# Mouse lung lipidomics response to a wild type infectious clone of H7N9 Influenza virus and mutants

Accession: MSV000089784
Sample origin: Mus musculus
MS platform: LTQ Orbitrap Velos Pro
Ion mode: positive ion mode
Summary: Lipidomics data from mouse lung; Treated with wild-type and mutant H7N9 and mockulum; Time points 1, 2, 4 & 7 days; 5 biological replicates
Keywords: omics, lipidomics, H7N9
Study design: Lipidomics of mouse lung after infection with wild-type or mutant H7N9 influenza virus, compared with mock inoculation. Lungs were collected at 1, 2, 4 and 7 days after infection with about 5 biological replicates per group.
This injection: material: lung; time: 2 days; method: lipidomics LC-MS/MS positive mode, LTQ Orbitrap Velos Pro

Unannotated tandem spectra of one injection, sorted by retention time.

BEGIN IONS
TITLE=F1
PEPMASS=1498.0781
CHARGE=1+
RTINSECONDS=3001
672.9659 5
688.9755 3
690.5453 7
696.5557 6
706.8076 6
716.7258 7
722.8522 5
731.9549 4
732.7560 30
733.7588 15
740.7302 30
746.6599 13
747.5082 4
748.7272 16
749.7749 8
750.7458 20
758.6093 18
763.8845 7
764.7537 3
765.7852 6
766.6644 100
780.6574 12
782.6919 5
784.9197 3
792.4854 11
806.4955 5
899.7719 4
915.8043 7
942.7784 3
963.9308 6
1137.3110 7
1214.1315 3
1357.0411 7
1395.3013 3
1439.4562 17
1480.1934 5
END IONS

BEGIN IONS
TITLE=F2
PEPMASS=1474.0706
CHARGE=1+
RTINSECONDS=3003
549.4242 4
559.5913 7
571.5344 3
666.6579 12
674.5942 12
691.6981 4
692.6115 16
695.6156 5
714.8588 5
716.7087 39
726.6748 5
732.8717 29
740.6991 3
741.6313 12
742.7358 100
743.6758 8
754.6599 35
756.8319 8
758.7167 28
782.6993 21
784.7528 3
798.6326 3
808.6193 17
823.3914 7
839.7008 4
875.1110 3
907.9521 8
916.7148 8
941.5767 3
1083.0598 12
1217.9944 7
1291.0935 12
1350.8892 7
1412.5055 10
1415.0817 7
END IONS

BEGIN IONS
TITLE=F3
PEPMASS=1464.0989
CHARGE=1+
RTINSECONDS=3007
706.6147 15
732.6278 100
733.3912 3
746.6534 15
758.6296 18
772.7514 3
915.7609 6
1405.1564 4
END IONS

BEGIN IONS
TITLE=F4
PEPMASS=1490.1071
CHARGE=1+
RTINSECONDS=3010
732.6454 96
733.6364 82
734.5706 2
746.6564 13
747.7203 13
758.6440 100
759.6382 100
760.6180 2
772.7428 15
773.7301 13
915.8015 6
916.8035 3
941.7448 6
942.7683 6
1432.0770 12
END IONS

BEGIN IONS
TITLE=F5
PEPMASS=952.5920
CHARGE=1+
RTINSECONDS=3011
352.9554 58
375.2852 13
476.9183 18
491.2041 14
550.4786 21
564.3972 17
580.3278 34
590.3788 19
612.3165 19
627.5289 33
648.3882 19
650.8848 15
651.6548 17
663.7433 19
668.1629 28
671.4152 13
692.4707 13
707.5635 18
712.6619 12
729.3898 13
730.6703 13
738.5411 15
750.6211 69
756.6444 22
782.6366 12
788.6075 15
811.6974 20
820.9133 14
866.7247 13
880.6217 36
889.3890 15
892.5311 35
916.8937 14
934.1044 39
934.9177 100
935.7490 16
END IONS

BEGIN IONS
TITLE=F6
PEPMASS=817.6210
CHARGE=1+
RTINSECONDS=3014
184.0441 38
207.1255 5
281.1102 4
341.0491 3
355.2219 3
371.1726 3
429.1949 5
445.1875 5
476.4138 7
478.4526 3
503.1279 16
562.2473 6
564.4182 4
607.7216 11
612.7039 3
631.7827 3
633.6929 70
634.4283 4
635.6641 9
649.7096 13
675.8091 7
676.6444 10
677.6383 83
741.3187 5
747.7551 9
755.4362 5
757.6233 3
758.7268 10
759.6426 39
760.7308 100
761.4429 5
780.7399 4
782.6898 3
799.7427 3
800.6735 38
801.6907 6
END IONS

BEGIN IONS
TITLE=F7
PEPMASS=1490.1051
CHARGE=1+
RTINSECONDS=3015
732.6290 88
746.6768 13
758.6388 100
772.6681 14
915.6772 5
941.7634 5
1431.1948 5
END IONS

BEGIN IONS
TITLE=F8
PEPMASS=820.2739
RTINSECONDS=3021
183.9963 93
281.0459 35
282.0281 15
283.1015 17
341.0146 12
355.1274 22
356.1033 10
357.1313 12
371.1153 17
372.1251 10
373.1756 19
429.1577 29
430.0931 20
431.1482 41
445.2518 17
446.2144 12
447.2522 18
503.1371 35
504.1952 36
505.1500 100
518.4678 7
521.2822 11
608.5818 8
635.6576 8
637.5823 23
676.6239 7
678.6401 20
679.7393 8
742.4382 21
743.2507 59
756.4397 9
757.3202 48
760.6588 18
761.5507 86
801.6018 18
802.6243 33
END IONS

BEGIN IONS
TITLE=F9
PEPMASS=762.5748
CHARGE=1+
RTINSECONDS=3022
120.9656 9
124.9992 3
164.0074 17
184.0723 100
185.0760 27
186.0767 30
187.0801 7
313.2721 4
463.2190 2
599.5000 9
621.4819 37
719.4591 4
END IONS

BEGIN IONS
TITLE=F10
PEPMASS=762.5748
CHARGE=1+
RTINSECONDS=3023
184.0393 50
185.0103 19
186.0173 16
187.0293 3
621.5804 99
639.5662 6
719.5546 100
720.4045 2
END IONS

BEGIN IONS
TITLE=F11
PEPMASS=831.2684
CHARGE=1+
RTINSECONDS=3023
146.9811 81
184.0722 42
221.0677 4
339.2878 8
467.2486 2
489.2353 4
625.5155 16
626.5195 6
647.4970 100
648.5012 43
771.4895 9
772.4947 5
END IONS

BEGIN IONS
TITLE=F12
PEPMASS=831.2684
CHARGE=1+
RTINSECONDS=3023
647.5638 17
648.5656 8
770.7682 3
771.6029 100
772.5548 48
END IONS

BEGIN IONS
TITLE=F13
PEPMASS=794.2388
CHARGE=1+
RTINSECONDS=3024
184.0470 31
185.0812 5
281.0674 11
282.1044 7
283.0057 15
284.1011 5
357.0651 12
359.0632 6
373.1006 13
375.1693 7
429.1891 6
430.1420 10
431.1210 27
432.0781 12
433.1509 10
447.2273 12
448.2225 8
449.2082 9
503.1437 9
504.1541 12
505.1544 43
506.1679 38
507.1613 47
521.2939 8
522.3325 7
523.3187 7
625.6700 9
650.6434 13
651.7117 12
652.6096 100
653.6191 44
735.5308 8
744.6418 26
745.2747 84
759.2977 51
776.6443 8
END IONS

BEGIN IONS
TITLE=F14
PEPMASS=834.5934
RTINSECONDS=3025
184.0005 100
184.9025 4
207.0453 3
355.1359 4
355.9833 2
357.1082 3
389.3706 3
446.2925 4
520.4500 3
627.6332 4
649.5729 30
650.5542 3
747.5536 4
773.7897 5
774.5969 17
775.6726 4
816.5120 15
END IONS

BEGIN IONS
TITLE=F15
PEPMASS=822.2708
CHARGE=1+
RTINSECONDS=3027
184.0412 88
185.0524 26
281.0063 18
283.0193 32
343.0084 13
355.1796 21
357.1002 13
358.0241 13
373.1776 13
375.0015 12
429.4462 14
431.1693 41
433.1280 37
445.9581 13
448.1711 23
478.4067 16
504.1656 27
505.1469 43
506.1024 36
507.1445 69
523.1862 23
605.7092 41
636.5508 16
637.5630 24
638.7061 22
639.5339 17
650.5605 21
681.5414 16
744.1234 20
745.2305 78
759.1772 70
762.5079 100
763.5552 68
764.6541 18
803.6448 29
804.5509 83
END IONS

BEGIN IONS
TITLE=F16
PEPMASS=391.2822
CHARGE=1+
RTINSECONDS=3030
113.1018 32
148.9865 100
166.9819 23
261.0041 20
279.1451 94
373.3112 7
END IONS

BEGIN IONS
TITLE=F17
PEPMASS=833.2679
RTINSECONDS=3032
184.0262 99
185.0945 6
207.0615 5
268.0268 2
281.1632 4
355.1258 5
356.1613 9
430.0447 3
549.4368 4
578.1375 2
607.6317 4
609.0792 3
625.7977 2
627.7669 4
647.6002 7
648.6954 22
649.6167 15
650.6697 3
732.7963 5
742.7113 3
772.6826 14
773.6050 100
774.6443 31
787.6829 3
797.7058 3
814.6904 14
815.7583 6
END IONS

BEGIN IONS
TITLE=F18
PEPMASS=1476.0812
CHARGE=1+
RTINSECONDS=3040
336.3103 3
445.5236 5
461.1616 5
502.3545 4
602.2773 5
651.5133 6
693.0519 4
699.6920 2
700.6007 6
717.6984 57
718.7526 100
732.6599 40
744.6428 11
756.7623 8
758.6526 100
759.7645 42
769.7233 10
770.4618 5
772.5210 15
773.5222 8
782.7314 6
784.9566 6
882.8110 3
884.0289 7
902.0828 10
908.6931 6
941.8706 76
942.7087 54
1097.5476 11
1191.7952 5
1335.0660 7
1417.2511 40
1458.3053 5
END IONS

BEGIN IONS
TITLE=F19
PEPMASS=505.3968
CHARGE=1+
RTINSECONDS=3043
123.0019 9
151.1022 8
185.1241 7
199.2195 7
211.2512 5
221.0733 10
223.1511 13
269.3291 5
281.1299 59
282.1400 21
283.0433 100
304.2651 6
342.1415 6
343.0991 10
374.3691 5
380.4184 5
387.3319 5
401.3874 6
412.5042 6
415.0568 5
416.1693 10
417.1570 33
418.2228 5
442.4898 11
445.3840 23
446.3626 13
447.4001 9
449.4565 5
460.3021 66
463.3940 8
469.4203 10
470.3066 6
487.4233 95
488.4695 35
489.1620 15
496.6581 13
END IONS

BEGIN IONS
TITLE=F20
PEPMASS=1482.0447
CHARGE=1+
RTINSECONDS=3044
120.0583 6
154.9594 6
184.0723 100
185.0764 13
446.2725 7
446.8493 6
481.7623 8
591.3051 8
600.8756 6
623.0585 8
906.8113 7
1011.5331 6
1155.4290 8
1191.3389 6
1297.5781 20
1409.5504 9
END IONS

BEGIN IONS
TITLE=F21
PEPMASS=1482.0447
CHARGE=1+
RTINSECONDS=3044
660.6326 18
721.7579 77
722.7125 73
723.6893 48
724.6837 26
732.8659 36
734.6448 11
747.2357 15
748.7132 39
749.7518 44
750.7818 60
758.8138 27
759.7154 90
760.7035 54
761.7186 100
762.7034 19
764.5682 12
766.8265 37
774.6513 50
776.5195 16
808.4840 17
816.7234 13
833.8289 11
927.6753 14
1091.3154 18
1174.1584 15
1198.0461 12
1229.9097 12
1248.4144 18
1313.9087 17
1359.2017 15
1378.0052 15
1417.3282 13
1423.2192 50
1438.0833 13
1464.0978 22
END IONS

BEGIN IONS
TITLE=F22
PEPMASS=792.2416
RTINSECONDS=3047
184.0145 48
185.0141 6
431.1707 3
504.1233 2
505.1878 5
551.4137 4
606.6085 7
607.6312 4
649.5968 3
650.5862 41
651.5919 100
652.2235 4
743.1036 9
757.2390 5
773.5963 4
END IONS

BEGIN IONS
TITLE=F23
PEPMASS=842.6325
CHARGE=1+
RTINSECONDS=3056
183.9890 10
207.0454 4
305.9988 4
562.3220 2
586.3209 2
629.6833 2
655.7210 10
656.6669 19
657.6547 100
658.6398 2
659.5308 3
701.6212 41
782.9346 7
783.7224 10
784.6809 47
823.9698 3
824.6699 9
825.6737 2
END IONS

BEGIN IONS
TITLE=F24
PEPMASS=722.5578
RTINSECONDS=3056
146.9810 8
184.0723 100
185.0760 24
186.0767 12
576.5034 3
598.4847 8
END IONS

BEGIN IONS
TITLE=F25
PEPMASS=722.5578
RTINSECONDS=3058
184.0802 100
185.0923 30
186.0508 12
359.2816 3
362.2751 17
364.2935 8
597.5743 3
598.5837 31
704.5999 5
END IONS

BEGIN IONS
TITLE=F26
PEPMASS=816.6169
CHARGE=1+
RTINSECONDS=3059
183.9675 6
630.5862 2
631.5908 32
675.5903 58
756.6609 3
757.5929 3
758.6256 100
798.6813 7
END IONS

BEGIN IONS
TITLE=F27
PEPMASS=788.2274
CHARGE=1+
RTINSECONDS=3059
120.9656 11
124.9992 5
164.0074 16
184.0723 100
185.0758 22
186.0767 18
187.0803 2
339.2880 4
463.2212 2
603.5321 4
625.5155 8
647.4967 33
745.4751 2
END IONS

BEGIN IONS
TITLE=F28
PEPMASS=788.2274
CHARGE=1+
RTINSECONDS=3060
184.0467 32
185.0216 10
186.1475 8
267.0569 3
341.1288 3
355.1323 15
371.1136 19
429.1044 7
445.1193 11
603.6957 25
646.8743 3
647.5948 99
665.5509 7
744.6315 3
745.5426 100
746.6495 2
769.8292 2
770.6646 6
END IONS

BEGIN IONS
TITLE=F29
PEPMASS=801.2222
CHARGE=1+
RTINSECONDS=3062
183.9699 100
185.0750 5
226.0585 7
385.2099 3
387.2723 5
414.3925 15
415.3680 9
461.3525 4
462.4182 6
478.3369 2
502.4486 8
518.3191 3
520.3488 4
522.4763 3
536.4600 3
594.1335 3
615.6726 5
618.6473 3
629.6313 10
630.5704 6
631.5348 2
633.6492 3
659.5673 48
660.6604 25
741.0652 8
741.7034 34
742.6483 25
743.6842 12
754.8228 3
757.6165 5
758.4778 8
764.8635 3
782.6387 78
783.6902 37
END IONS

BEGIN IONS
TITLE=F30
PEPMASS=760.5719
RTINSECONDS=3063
184.0711 100
185.0778 27
186.0743 8
355.0972 10
371.1777 11
429.1362 3
445.1719 4
END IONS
